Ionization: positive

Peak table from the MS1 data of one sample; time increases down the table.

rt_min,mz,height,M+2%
1.47,141.020,5.9e1,-
1.47,130.052,2.7e1,-
1.47,123.011,2.5e1,-
1.47,320.147,1.3e1,-
1.47,301.983,9.1e0,-
1.48,453.004,2.0e1,-
1.48,102.096,1.5e1,-
1.48,323.088,1.4e1,-
1.49,409.032,5.4e1,-
1.49,406.151,3.9e1,-
1.49,442.985,3.7e1,-
1.49,437.004,1.5e1,-
1.50,229.160,5.4e1,-
1.50,230.994,4.5e1,-
1.50,335.957,3.0e1,-
1.51,201.961,3.5e1,-
1.51,347.138,8.1e0,-
1.51,104.108,1.6e1,-
1.54,256.130,3.4e1,-
1.56,193.929,1.4e1,-
1.56,117.940,1.1e1,-
1.56,113.968,3.7e1,-
1.56,128.953,3.0e1,-
1.57,145.960,1.1e1,-
1.57,189.044,8.1e0,-
1.59,130.054,3.6e1,-
1.59,139.003,2.3e1,-
1.60,155.005,1.1e1,-
1.60,139.963,9.6e0,-
1.60,152.068,9.1e0,-
1.60,185.946,8.1e0,-
1.61,143.961,2.4e1,-
1.61,102.089,1.5e1,-
1.61,157.017,8.1e0,-
1.62,228.970,2.1e1,-
1.62,182.080,1.5e1,-
1.62,385.088,1.5e1,-
1.62,211.966,1.3e1,-
1.64,292.138,2.5e1,-
1.65,182.087,2.0e1,-
1.66,322.590,3.3e1,-
1.66,148.056,8.9e0,-
1.67,514.128,2.3e1,-
1.67,117.936,1.5e1,-
1.67,112.964,8.1e0,-
1.67,322.597,3.6e1,-
1.67,147.054,1.4e1,-
1.67,145.931,1.3e1,-
1.67,114.974,8.1e0,-
1.68,166.064,3.2e1,-
1.68,121.066,1.7e1,-
1.72,135.945,9.1e0,-
1.73,182.967,8.1e0,-
1.75,330.069,2.9e1,-
1.75,143.960,1.8e1,-
1.77,128.954,2.9e1,-
1.77,104.109,9.1e0,-
1.78,107.956,8.3e0,-
1.79,117.940,2.1e1,-
1.79,102.093,2.0e1,-
1.79,185.991,1.0e1,-
1.81,281.060,1.0e1,-
1.82,158.965,5.5e1,-
1.82,323.099,8.1e0,-
1.83,169.017,1.2e1,-
1.84,205.035,1.8e1,-
1.85,229.158,3.9e1,-
1.86,361.010,1.7e1,-
1.86,104.108,8.1e0,-
1.87,119.052,4.8e1,-
1.87,666.078,4.3e1,-
1.87,298.574,3.7e1,-
1.87,485.134,2.8e1,-
1.87,289.979,2.7e1,-
1.87,299.081,1.6e1,-
1.87,540.159,7.1e0,-
1.88,152.058,3.5e1,-
1.88,357.077,7.2e0,-
1.89,130.051,4.8e1,-
1.89,157.054,1.1e1,-
1.89,241.161,3.4e1,-
1.90,142.055,1.7e1,-
1.92,169.017,4.5e1,-
1.93,113.966,3.7e1,-
1.98,121.067,1.8e1,-
2.00,219.131,2.5e1,-
2.00,114.975,1.1e1,-
2.00,115.967,8.1e0,-
2.01,186.963,1.9e1,-
2.02,116.073,2.0e1,-
2.05,112.961,9.3e0,-
2.08,113.968,4.9e1,-
2.08,241.161,1.8e1,-
2.09,186.959,2.2e1,-
2.09,143.970,7.3e0,-
2.11,347.125,2.0e1,-
2.12,184.065,2.0e1,-
2.14,100.506,7.1e0,-
2.15,102.092,1.4e1,-
2.16,203.136,1.4e1,-
